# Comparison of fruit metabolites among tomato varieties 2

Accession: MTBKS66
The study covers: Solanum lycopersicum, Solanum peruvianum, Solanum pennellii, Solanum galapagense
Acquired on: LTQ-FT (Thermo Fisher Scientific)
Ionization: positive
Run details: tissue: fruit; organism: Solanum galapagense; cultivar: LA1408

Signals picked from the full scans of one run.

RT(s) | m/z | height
1277 | 695.294 | 5.2e4
1277 | 198.185 | 1.8e4
1277 | 295.103 | 1.6e4
1278 | 142.098 | 7.1e4
1278 | 506.203 | 5.9e4
1278 | 207.159 | 1.2e4
1278 | 810.435 | 8.6e3
1280 | 239.212 | 1.4e4
1280 | 578.406 | 1.2e4
1282 | 377.042 | 6.4e4
1282 | 540.613 | 4.5e4
1284 | 520.233 | 7.9e4
1284 | 435.129 | 6.7e4
1286 | 342.134 | 3.8e4
1288 | 1048.536 | 6.7e4
1288 | 1050.552 | 5.5e4
1288 | 601.214 | 5.1e4
1288 | 524.771 | 4.6e4
1288 | 593.389 | 1.7e4
1288 | 541.282 | 1.7e4
1288 | 592.374 | 7.8e3
1290 | 567.172 | 8.2e4
1290 | 354.175 | 6.5e4
1290 | 1081.546 | 6.5e4
1290 | 266.233 | 3.5e4
1290 | 1101.701 | 3.5e4
1290 | 521.130 | 3.5e4
1290 | 1118.728 | 2.5e4
1290 | 198.185 | 1.3e4
1292 | 504.282 | 2.3e4
1292 | 381.036 | 2.0e4
1294 | 142.098 | 7.6e4
1294 | 945.428 | 2.7e4
1294 | 978.493 | 2.4e4
1294 | 375.106 | 2.1e4
1294 | 239.212 | 1.7e4
1298 | 610.297 | 1.0e4
1298 | 540.939 | 6.6e3
1300 | 1213.591 | 9.8e4
1300 | 1343.655 | 8.4e4
1300 | 607.297 | 7.5e4
1300 | 142.098 | 7.2e4
1300 | 207.159 | 1.7e4
1300 | 382.030 | 1.5e4
1300 | 198.185 | 1.4e4
1300 | 607.266 | 9.9e3
1302 | 342.134 | 8.4e4
1302 | 249.206 | 3.0e4
1304 | 503.192 | 8.1e4
1306 | 511.312 | 5.2e4
1306 | 540.613 | 5.1e4
1306 | 597.312 | 3.7e4
1306 | 935.486 | 3.6e4
1308 | 142.098 | 8.1e4
1308 | 607.321 | 6.0e4
1308 | 781.263 | 5.4e4
1308 | 598.808 | 5.0e4
1308 | 1211.609 | 4.3e4
1310 | 377.042 | 5.7e4
1310 | 1010.405 | 4.6e4
1312 | 610.274 | 2.6e4
1312 | 294.264 | 1.5e4
1312 | 1119.730 | 1.5e4
1312 | 663.192 | 1.5e4
1312 | 540.602 | 1.1e4
1314 | 811.420 | 8.4e4
1314 | 781.330 | 4.1e4
1314 | 457.171 | 1.5e4
1314 | 810.436 | 1.0e4
1314 | 380.037 | 8.4e3
1315 | 576.390 | 8.1e4
1315 | 516.773 | 7.5e4
1315 | 1373.663 | 1.8e4
1315 | 818.414 | 1.7e4
1315 | 576.380 | 1.1e4
1317 | 308.150 | 6.5e4
1317 | 249.206 | 3.0e4
1317 | 537.125 | 3.0e4
1317 | 1227.604 | 1.7e4
1317 | 1146.908 | 1.5e4
1319 | 379.039 | 5.6e4
1319 | 266.233 | 3.1e4
1319 | 308.001 | 1.4e4
1321 | 611.380 | 9.0e4
1321 | 773.435 | 8.2e4
1321 | 1211.574 | 7.0e4
1321 | 555.297 | 6.9e4
1321 | 1215.607 | 6.7e4
1321 | 473.203 | 6.0e4
1321 | 593.370 | 5.6e4
1321 | 236.184 | 5.6e4
1321 | 546.775 | 4.3e4
1321 | 739.428 | 3.3e4
1321 | 1195.532 | 1.6e4
1321 | 300.114 | 7.9e3
1321 | 143.101 | 7.5e3
1323 | 300.121 | 9.4e4
1323 | 1195.580 | 9.4e4
1323 | 759.455 | 3.6e4
1323 | 431.317 | 3.2e4
1323 | 323.077 | 2.5e4
1323 | 381.036 | 2.2e4
1323 | 198.185 | 1.1e4
1324 | 599.240 | 8.8e4
1324 | 282.113 | 4.9e4
1324 | 1147.196 | 1.9e4
1324 | 908.400 | 1.8e4
1324 | 610.214 | 1.3e4
1328 | 810.881 | 9.8e3
1332 | 1197.549 | 9.7e4
1332 | 142.098 | 9.3e4
1332 | 579.391 | 7.2e4
1332 | 1197.682 | 2.5e4
1332 | 599.791 | 1.5e4
1332 | 741.465 | 1.1e4
1334 | 416.354 | 4.5e4
1334 | 619.211 | 3.5e4
1334 | 1198.044 | 1.5e4
1336 | 1197.637 | 2.9e4
1336 | 741.429 | 2.0e4
1336 | 325.113 | 1.3e4
1338 | 609.221 | 3.7e4
1338 | 249.206 | 3.0e4
1338 | 599.289 | 2.2e4
1342 | 1064.567 | 4.3e4
1342 | 1303.848 | 3.6e4
1342 | 541.282 | 1.5e4
1342 | 810.436 | 7.5e3
1344 | 743.372 | 7.8e4
1344 | 435.124 | 6.1e4
1346 | 380.028 | 2.0e4
1348 | 379.039 | 5.7e4
1348 | 553.287 | 5.0e4
1348 | 834.378 | 3.2e4
1348 | 249.206 | 3.0e4
1348 | 1042.721 | 2.0e4
1348 | 810.379 | 1.2e4
1350 | 540.613 | 5.9e4
1351 | 469.354 | 2.2e4
1351 | 938.408 | 1.8e4
1353 | 330.131 | 3.3e4
1353 | 1124.680 | 1.3e4
1353 | 236.114 | 9.8e3
1355 | 447.123 | 3.5e4
1355 | 1102.703 | 2.6e4
1355 | 327.108 | 2.5e4
1355 | 818.915 | 1.3e4
1355 | 382.030 | 1.3e4
1357 | 1179.581 | 4.6e4
1359 | 142.098 | 8.9e4
1359 | 465.139 | 8.5e4
1361 | 1046.555 | 7.1e4
1361 | 553.286 | 2.6e4
1361 | 540.939 | 8.1e3
1363 | 379.039 | 5.2e4
1363 | 507.150 | 5.0e4
1363 | 887.502 | 3.7e4
1363 | 1182.098 | 3.6e4
1363 | 1049.553 | 2.4e4
1363 | 198.185 | 1.6e4
1363 | 308.001 | 1.3e4
1365 | 142.098 | 8.5e4
1365 | 610.213 | 1.2e4
1365 | 236.182 | 7.6e3
1368 | 611.288 | 2.2e4
1368 | 207.159 | 1.5e4
1368 | 294.264 | 1.2e4
1370 | 609.270 | 6.2e4
1370 | 379.039 | 6.1e4
1370 | 377.041 | 5.6e4
1370 | 235.182 | 2.9e4
1370 | 1106.576 | 2.8e4
1372 | 1034.555 | 3.9e4
1372 | 541.282 | 2.2e4
1372 | 1123.679 | 1.5e4
1375 | 266.233 | 3.4e4
1375 | 513.197 | 3.0e4
1375 | 1062.549 | 1.8e4
1377 | 810.398 | 2.5e4
1377 | 195.088 | 9.7e3
1379 | 224.186 | 1.2e4
1379 | 812.422 | 1.2e4
1381 | 457.156 | 9.7e4
1381 | 553.764 | 5.7e4
1381 | 525.282 | 3.1e4
1381 | 619.210 | 2.6e4
1381 | 488.338 | 2.1e4
1381 | 944.491 | 1.9e4
1381 | 457.149 | 1.6e4
1382 | 325.113 | 1.5e4
1382 | 610.295 | 8.9e3
1384 | 207.159 | 1.4e4
1386 | 142.098 | 9.7e4
1386 | 379.039 | 5.6e4
1386 | 378.044 | 9.8e3
1386 | 810.886 | 9.2e3
1386 | 680.322 | 7.1e3
1388 | 818.413 | 1.4e4
1388 | 811.403 | 9.7e3
1390 | 1133.760 | 5.7e4
